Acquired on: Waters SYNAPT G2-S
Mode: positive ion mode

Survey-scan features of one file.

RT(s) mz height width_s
41 178.087 4.9e2 17
42 321.115 5.4e3 4
42 337.090 4.6e3 4
42 128.082 4.6e3 4
42 269.075 4.2e3 5
42 104.071 3.9e3 3
42 391.027 3.7e3 4
42 200.103 3.6e3 4
42 154.050 3.2e3 3
42 189.123 2.8e3 4
42 185.092 2.4e3 5
42 332.158 2.2e3 4
42 111.056 1.6e3 7
42 175.119 1.3e3 3
42 332.097 1.3e3 7
42 229.082 1.2e3 7
42 269.053 7.5e2 5
43 142.087 6.5e3 3
43 172.097 4.9e3 4
43 351.159 4.8e3 3
43 168.066 4.6e3 4
43 223.108 4.4e3 4
43 331.162 4.3e3 6
43 124.040 4.3e3 3
43 112.051 3.6e3 4
43 154.087 3.1e3 5
43 106.029 3.0e3 3
43 152.071 3.0e3 4
43 276.108 2.9e3 4
43 248.114 2.8e3 4
43 244.118 2.7e3 4
43 219.133 2.6e3 8
43 216.123 2.3e3 4
43 156.102 2.2e3 4
43 137.060 2.0e3 9
43 200.092 1.9e3 4
43 375.150 1.9e3 7
43 242.113 1.7e3 3
43 291.105 1.6e3 3
43 140.034 1.6e3 11
43 137.072 1.5e3 4
43 226.118 1.4e3 10
43 352.080 1.2e3 6
43 190.107 1.0e3 10
43 153.066 7.5e2 6
43 210.087 7.2e2 6
43 224.139 7.2e2 7
43 185.130 5.9e2 6
43 289.141 5.2e2 7
44 290.124 4.9e3 7
44 141.066 4.8e3 4
44 138.055 4.6e3 4
44 409.074 3.6e3 4
44 507.061 3.4e3 4
44 429.079 3.2e3 6
44 393.100 3.1e3 4
44 165.102 2.8e3 5
44 381.117 2.4e3 3
44 127.087 2.2e3 5
44 166.087 2.2e3 4
44 226.070 2.1e3 5
44 491.087 2.0e3 3
44 424.181 1.8e3 3
44 186.113 1.6e3 5
44 258.097 1.6e3 10
44 243.098 1.5e3 6
44 394.074 1.5e3 4
44 413.105 1.5e3 6
44 267.098 1.4e3 4
44 272.112 1.2e3 3
44 203.103 9.4e2 5
44 108.045 8.8e2 7
44 198.038 8.8e2 6
44 359.192 8.5e2 8
44 268.129 7.5e2 4
44 246.134 6.9e2 6
44 315.156 6.2e2 8
44 274.093 5.9e2 4
45 104.053 4.8e3 3
45 144.066 4.3e3 4
45 408.052 2.6e3 6
45 156.087 2.2e3 5
45 146.081 1.7e3 6
45 102.055 1.3e3 13
45 187.071 1.1e3 8
45 275.070 9.2e2 9
45 241.081 9.1e2 6
45 135.029 8.6e2 9
45 274.128 7.2e2 9
45 201.956 5.8e2 9
46 121.040 6.1e3 4
46 122.061 6.0e3 4
46 345.176 4.1e3 3
46 196.072 2.8e3 3
46 112.040 2.6e3 6
46 179.118 2.6e3 6
46 533.220 2.6e3 4
46 144.113 2.5e3 5
46 191.043 1.9e3 3
46 246.109 1.8e3 6
